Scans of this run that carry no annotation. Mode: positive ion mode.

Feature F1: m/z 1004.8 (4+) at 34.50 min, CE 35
[466.3;16.53 517.1;15.03 627.8;57.81 720.5;16.61 722.2;27.93 792.6;72.17 837.8;82.37 838.5;27.37 842.5;100.00 856.4;26.86 866.8;61.57 984.7;51.61 985.6;53.81 986.5;70.21 1023.4;57.96 1049.8;61.08 1106.5;52.25 1130.6;19.62 1133.8;40.48 1140.9;48.44 1162.0;17.04 1170.7;17.79 1171.7;21.68 1206.2;33.06 1241.4;19.57 1242.4;59.52 1298.8;25.68 1441.9;38.87]

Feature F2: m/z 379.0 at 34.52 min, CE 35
[310.1;43.31 311.0;100.00]

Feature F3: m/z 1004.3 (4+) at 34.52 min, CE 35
[485.5;23.30 759.4;33.40 766.7;13.15 892.2;16.26 892.9;34.94 896.3;30.30 911.9;83.25 1060.5;26.42 1104.9;99.61 1132.6;25.29 1161.0;24.78 1161.7;73.93 1204.3;100.00 1241.3;48.51 1246.8;49.68 1255.9;31.69 1461.8;53.56]

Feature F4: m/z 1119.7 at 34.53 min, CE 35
[422.7;45.34 443.5;48.58 457.2;100.00 777.5;52.69 810.6;64.16 956.9;15.66 1002.8;56.59 1005.8;18.74 1056.3;42.02]

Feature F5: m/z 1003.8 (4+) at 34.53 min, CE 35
[339.5;7.21 358.1;57.08 628.9;11.39 864.5;14.26 915.6;23.39 922.0;62.30 957.4;24.46 961.5;10.89 985.2;9.33 986.4;12.19 1048.5;100.00 1074.1;40.09 1105.0;72.36 1105.6;38.75 1219.3;23.94 1319.2;11.91 1521.5;27.00]

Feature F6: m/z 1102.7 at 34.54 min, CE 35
[339.3;8.74 340.3;3.47 485.3;14.47 486.3;22.40 487.2;5.95 505.2;4.49 514.3;5.12 599.2;4.33 607.6;5.28 608.3;11.98 633.4;3.12 647.3;15.21 648.3;22.00 665.3;66.16 666.3;100.00 731.5;3.45 746.2;5.02 835.4;3.20 860.3;7.47 892.4;5.86 893.3;6.22 971.5;3.68 989.5;5.03 1044.4;20.62 1074.7;3.61 1084.5;49.90]

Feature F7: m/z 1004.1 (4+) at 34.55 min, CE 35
[328.0;11.21 390.4;15.55 647.1;11.88 729.4;16.54 739.0;14.58 824.3;8.94 842.6;11.25 948.3;17.52 949.4;20.57 969.5;100.00 984.5;20.59 1063.5;69.63 1103.8;10.60 1132.4;18.21 1206.0;6.83 1219.6;10.27 1235.9;21.85 1260.0;5.94 1389.8;25.49]

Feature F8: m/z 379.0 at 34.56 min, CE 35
[310.0;32.28 311.0;100.00]

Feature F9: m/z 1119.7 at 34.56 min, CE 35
[565.4;42.90 634.3;63.92 730.3;45.12 781.5;100.00 828.2;66.26 990.8;21.98 1058.1;13.85 1083.4;50.05 1091.3;48.39 1101.6;12.73]

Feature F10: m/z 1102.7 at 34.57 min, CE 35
[339.1;7.84 340.2;4.41 372.4;4.09 391.1;4.17 485.2;12.98 486.2;24.48 487.2;9.55 504.5;5.63 505.2;4.77 598.3;3.39 599.4;4.08 607.3;8.65 608.4;8.12 633.4;14.31 638.7;4.93 647.3;22.44 648.2;29.44 665.4;59.33 666.4;100.00 746.4;4.48 875.5;4.56 892.4;19.73 893.4;6.20 971.3;15.48 989.3;7.98 1043.7;4.02 1044.5;19.09 1084.5;40.67]

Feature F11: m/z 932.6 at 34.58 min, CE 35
[487.3;10.57 529.1;46.56 654.1;81.98 659.6;56.84 681.5;35.08 712.4;31.98 833.5;40.23 860.0;100.00 873.3;17.47 886.5;18.81 896.6;32.06 899.3;21.29 914.4;44.90]

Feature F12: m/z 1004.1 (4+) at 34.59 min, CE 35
[680.6;11.77 832.5;36.04 842.8;67.04 925.6;21.61 936.4;100.00 975.0;63.62 1105.9;15.73 1412.9;30.13 1452.4;48.49 1556.8;18.35 1601.8;21.66]

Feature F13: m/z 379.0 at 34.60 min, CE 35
[310.0;32.20 310.9;100.00]

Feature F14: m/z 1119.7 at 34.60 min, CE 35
[539.1;91.21 621.4;19.51 763.8;29.88 812.0;36.77 939.7;31.03 957.2;29.81 1102.6;100.00]

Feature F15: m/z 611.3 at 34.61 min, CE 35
[174.3;4.00 195.1;17.38 196.2;7.20 236.2;8.22 237.3;5.86 365.1;6.73 366.3;9.66 367.3;11.33 368.2;7.20 369.2;5.60 370.3;7.43 397.3;38.75 398.2;62.74 399.3;84.13 436.3;8.08 437.2;9.99 438.2;10.31 448.2;21.88 449.2;73.10 450.2;100.00 578.3;7.09 579.3;42.19 593.1;6.03 594.2;4.13]

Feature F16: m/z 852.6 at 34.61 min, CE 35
[380.5;100.00 402.6;20.98 475.5;55.66 482.1;25.95 499.2;49.10 576.2;17.46 577.6;17.25 640.5;33.40 686.2;21.39 723.5;34.62 795.7;63.28]

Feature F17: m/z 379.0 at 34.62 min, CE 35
[309.9;29.47 310.9;100.00]

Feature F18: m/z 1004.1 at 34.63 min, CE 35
[504.4;9.36 517.4;12.51 722.6;20.04 765.9;100.00 766.5;38.04 830.0;67.09 888.7;86.13 913.9;51.42 921.0;54.49 936.8;85.21 968.5;88.67]

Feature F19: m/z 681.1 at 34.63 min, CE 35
[260.1;4.97 314.1;16.67 329.1;100.00 353.1;5.07]

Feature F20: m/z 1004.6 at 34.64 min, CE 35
[527.2;9.97 666.0;28.91 688.5;14.00 737.1;4.62 752.2;19.52 766.0;14.38 778.5;27.98 824.9;14.43 842.5;39.82 845.2;5.55 866.5;14.86 871.7;63.04 900.0;6.02 949.5;20.91 957.4;15.15 958.4;18.64 964.5;84.08 988.7;100.00]

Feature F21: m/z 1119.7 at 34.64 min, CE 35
[502.9;56.84 632.3;49.68 650.3;17.61 956.9;37.77 987.7;100.00]

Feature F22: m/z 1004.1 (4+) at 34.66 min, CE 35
[452.7;5.72 720.5;11.30 738.4;3.77 745.5;12.98 804.7;28.47 818.3;4.10 820.6;19.27 828.6;12.48 857.5;44.34 875.5;18.99 909.7;12.27 944.0;32.20 957.6;10.48 986.6;7.59 995.7;3.13 1050.2;67.38 1055.2;30.71 1101.0;4.72 1141.6;41.97 1142.7;18.40 1170.2;100.00 1178.4;8.87 1197.3;13.95 1274.8;28.20]

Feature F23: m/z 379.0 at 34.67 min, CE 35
[310.0;32.52 310.9;100.00]

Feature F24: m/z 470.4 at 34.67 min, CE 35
[203.3;9.34 211.8;41.65 258.6;37.70 280.2;12.79 301.5;31.47 302.3;38.31 303.3;26.66 304.8;8.41 306.1;18.59 313.6;12.45 330.8;100.00 339.8;40.87 341.7;36.72 357.0;28.86 382.1;8.59 409.9;22.27 412.8;9.67 424.2;19.27 429.2;9.48 438.2;20.86 442.3;17.49 447.3;22.69 448.3;14.76 452.1;47.68 452.8;8.61 456.2;12.95 457.3;24.93 460.1;20.94]

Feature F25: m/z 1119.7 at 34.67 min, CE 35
[768.3;45.39 779.8;76.56 836.5;39.94 894.5;26.51 957.8;100.00 1101.7;40.67]

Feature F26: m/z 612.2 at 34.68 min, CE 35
[195.2;13.44 196.1;6.74 197.2;4.68 224.3;3.22 236.2;4.20 349.2;3.72 350.4;3.58 355.2;3.91 366.4;9.60 367.3;5.18 369.3;8.12 370.3;6.88 397.2;22.61 398.2;56.59 399.2;84.67 400.3;27.39 436.2;5.74 437.3;12.60 438.1;12.92 439.2;5.82 448.3;14.48 449.2;56.74 450.2;100.00 451.3;29.32 578.4;4.06 579.3;14.93 580.4;14.20 595.2;3.38]

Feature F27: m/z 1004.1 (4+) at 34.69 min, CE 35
[504.0;8.92 651.1;16.41 763.4;62.79 804.1;6.19 858.7;18.59 945.5;42.19 957.3;60.84 1017.4;33.74 1048.3;100.00 1048.9;39.01 1071.6;31.23 1104.6;47.07 1189.9;50.98 1252.6;28.17 1635.1;30.47 1656.8;7.58]

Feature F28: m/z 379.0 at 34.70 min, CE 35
[310.0;28.27 311.0;100.00]

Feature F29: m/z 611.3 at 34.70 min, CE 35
[195.1;12.61 196.1;7.97 197.2;5.54 236.2;7.39 237.3;6.43 365.1;6.15 366.2;7.93 367.2;8.07 368.1;6.16 369.2;7.89 370.1;4.69 397.2;40.36 398.3;71.83 399.3;75.54 436.2;7.26 437.2;8.28 438.3;10.90 448.2;23.84 449.2;70.51 450.3;100.00 562.2;3.23 578.5;10.66 579.4;34.64 593.4;6.08 594.2;3.16]

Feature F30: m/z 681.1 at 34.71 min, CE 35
[260.1;4.91 314.1;18.16 329.1;100.00]

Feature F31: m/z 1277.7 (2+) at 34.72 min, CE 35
[895.4;13.42 969.6;17.30 1133.4;69.68 1171.3;12.63 1177.2;26.07 1224.1;100.00 1320.5;27.73 1351.1;19.78 1382.7;18.62 1393.0;31.18 1395.6;24.07 1402.9;30.32 1405.3;89.50 1410.5;14.60 1422.0;18.57 1438.7;47.75 1483.1;37.21 1487.6;38.84 1488.5;22.12 1553.1;77.49 1557.2;26.54 1568.6;12.45 1596.5;21.78 1685.0;34.40 1701.6;41.63 1744.0;16.99 1766.3;14.25 1958.4;16.98]

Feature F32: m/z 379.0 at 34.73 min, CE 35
[310.0;30.44 311.0;100.00]

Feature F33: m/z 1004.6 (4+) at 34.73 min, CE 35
[485.4;28.44 564.5;43.85 636.4;91.65 737.3;80.52 755.0;64.26 798.4;9.59 822.1;20.00 842.3;68.80 846.4;22.08 855.5;35.86 865.9;69.82 945.7;89.55 947.5;28.08 953.5;31.05 958.5;57.86 963.8;63.48 985.2;33.76 1050.9;19.54 1055.2;100.00 1084.5;71.97 1142.6;70.80 1241.9;75.44 1285.4;15.15 1372.4;17.92 1399.8;20.69 1515.1;24.12 1645.8;22.78]

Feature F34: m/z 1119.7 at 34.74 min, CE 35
[485.2;51.66 823.5;100.00 827.4;45.87 898.9;12.61 911.5;28.74 964.4;11.22]

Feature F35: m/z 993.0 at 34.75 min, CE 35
[379.3;14.20 434.3;11.02 699.4;25.12 700.5;22.74 722.8;11.02 736.9;31.98 756.7;13.51 764.2;76.71 764.9;36.30 792.7;16.44 795.2;15.55 821.0;44.17 830.0;100.00 830.7;48.80 841.5;14.33 849.5;22.46 874.5;31.45 878.0;19.78 892.9;88.96 911.8;77.00 913.4;16.98 917.6;15.56 934.9;47.39 944.5;20.45 949.1;61.87 949.7;25.12 959.2;11.17 975.2;26.39]

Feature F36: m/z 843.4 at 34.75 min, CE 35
[454.4;19.37 565.2;35.91 582.9;18.27 600.9;14.51 617.4;13.43 641.2;4.95 695.5;100.00 697.2;27.83 713.8;30.25 753.2;59.77 801.2;17.98 807.2;7.50 822.8;35.55]

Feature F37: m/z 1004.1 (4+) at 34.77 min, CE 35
[601.2;12.89 623.7;15.26 664.2;14.65 666.6;64.16 808.0;62.30 815.4;30.74 828.7;20.57 842.3;15.99 863.2;40.01 903.6;14.07 917.4;25.22 945.6;16.44 949.1;19.69 963.3;20.56 984.5;7.59 986.1;100.00 1161.0;20.41 1395.3;78.32 1405.1;21.72 1406.4;18.23]

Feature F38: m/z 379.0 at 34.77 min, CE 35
[310.0;30.57 311.0;100.00]

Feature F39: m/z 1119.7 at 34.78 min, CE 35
[650.4;25.02 796.6;35.67 1061.7;18.80 1081.7;100.00]

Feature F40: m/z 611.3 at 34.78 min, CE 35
[175.3;3.35 195.2;12.89 196.2;8.61 197.2;5.92 236.2;7.54 237.2;5.67 365.1;6.00 366.1;9.62 367.2;11.00 368.3;4.96 369.3;8.81 370.2;7.75 397.2;40.72 398.2;75.73 399.2;79.74 436.3;5.43 437.1;8.04 438.2;12.65 448.2;26.32 449.2;81.74 450.3;100.00 562.1;3.05 578.2;5.75 579.2;38.53 593.3;4.96]

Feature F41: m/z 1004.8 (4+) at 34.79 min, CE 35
[338.9;39.70 568.4;26.95 617.4;37.77 632.1;16.24 636.8;19.18 680.4;22.18 701.2;29.57 730.0;65.87 738.1;16.44 837.0;37.11 837.9;65.28 871.4;60.89 881.5;30.71 908.2;34.74 968.5;34.91 975.7;29.30 986.0;19.12 987.7;20.30 1022.7;30.03 1049.1;34.13 1092.0;100.00 1093.0;71.88 1126.9;21.42 1161.5;57.57 1170.4;18.53 1241.5;28.83 1465.8;61.13 1740.7;45.09]

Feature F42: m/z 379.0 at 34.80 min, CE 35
[310.0;33.59 311.0;100.00]

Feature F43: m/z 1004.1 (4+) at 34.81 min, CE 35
[356.6;19.91 395.5;19.86 496.1;12.90 604.3;21.53 636.2;6.44 747.9;13.44 806.7;53.22 838.3;32.32 880.5;7.51 900.9;10.75 902.4;12.85 945.4;100.00 946.2;75.44 986.9;63.28 1017.6;16.36 1052.6;22.64 1104.6;41.53 1133.5;56.20 1177.9;16.19 1203.4;15.08 1243.8;19.98 1263.2;90.43 1273.7;22.07]

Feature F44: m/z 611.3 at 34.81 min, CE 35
[174.1;3.53 195.1;15.32 196.1;5.87 236.2;6.29 237.1;4.38 365.2;5.33 366.2;12.02 367.2;9.06 368.3;4.77 369.3;8.17 370.2;11.16 397.2;35.01 398.2;69.78 399.3;76.51 436.2;6.05 437.1;10.17 438.2;11.06 448.2;18.76 449.2;72.61 450.3;100.00 578.2;8.38 579.3;41.46 593.2;7.62 594.4;5.24]

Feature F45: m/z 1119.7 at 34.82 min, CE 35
[882.6;60.25 957.1;88.82 1015.8;41.33 1091.7;100.00 1101.3;47.53]

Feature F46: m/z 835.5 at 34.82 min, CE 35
[278.4;8.20 472.7;8.94 609.2;14.71 652.5;13.38 672.6;10.41 680.3;11.91 681.2;9.13 682.8;10.47 696.3;95.95 699.6;18.54 739.2;22.33 744.1;24.63 744.8;16.58 752.7;73.58 753.4;60.45 755.1;24.57 761.5;15.38 772.7;13.77 788.0;9.84 794.6;82.18 802.6;76.42 803.3;100.00 812.9;15.62 813.7;8.40 817.4;26.32 818.0;26.90 821.1;17.93 822.0;13.70]

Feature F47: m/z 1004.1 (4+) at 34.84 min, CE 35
[541.5;34.62 653.7;29.03 680.4;20.43 696.9;19.47 765.4;76.90 802.3;4.68 821.9;27.39 842.3;100.00 866.5;26.17 877.5;12.38 892.0;24.15 959.3;7.98 1017.5;8.92 1089.7;28.47 1206.6;35.13 1243.4;16.00 1533.3;14.75 1629.8;21.62]

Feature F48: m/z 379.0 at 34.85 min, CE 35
[310.0;29.59 310.9;100.00]

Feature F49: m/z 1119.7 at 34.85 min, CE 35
[530.1;58.98 921.2;93.60 957.2;75.29 972.6;100.00]

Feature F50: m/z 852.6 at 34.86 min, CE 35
[405.5;26.29 486.2;9.45 617.7;12.48 672.4;26.39 690.5;48.29 754.0;71.73 762.4;64.94 771.2;12.63 778.4;100.00 798.4;53.81 816.4;69.63 843.8;32.18]

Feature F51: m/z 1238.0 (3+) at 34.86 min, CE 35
[634.4;100.00 880.9;23.69 897.5;18.64 954.4;34.42 1003.7;50.34 1081.1;19.45 1201.7;26.59 1366.8;60.55 1628.6;27.64 1688.1;37.82]

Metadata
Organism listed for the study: Spinacia oleracea
Mass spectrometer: LTQ-FT (Thermo Fisher Scientific)
Sample: organism: Spinacia oleracea; cultivar: Nihon; tissue: leaf
Data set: Comparison of leaf metabolites among spinach varieties
Accession: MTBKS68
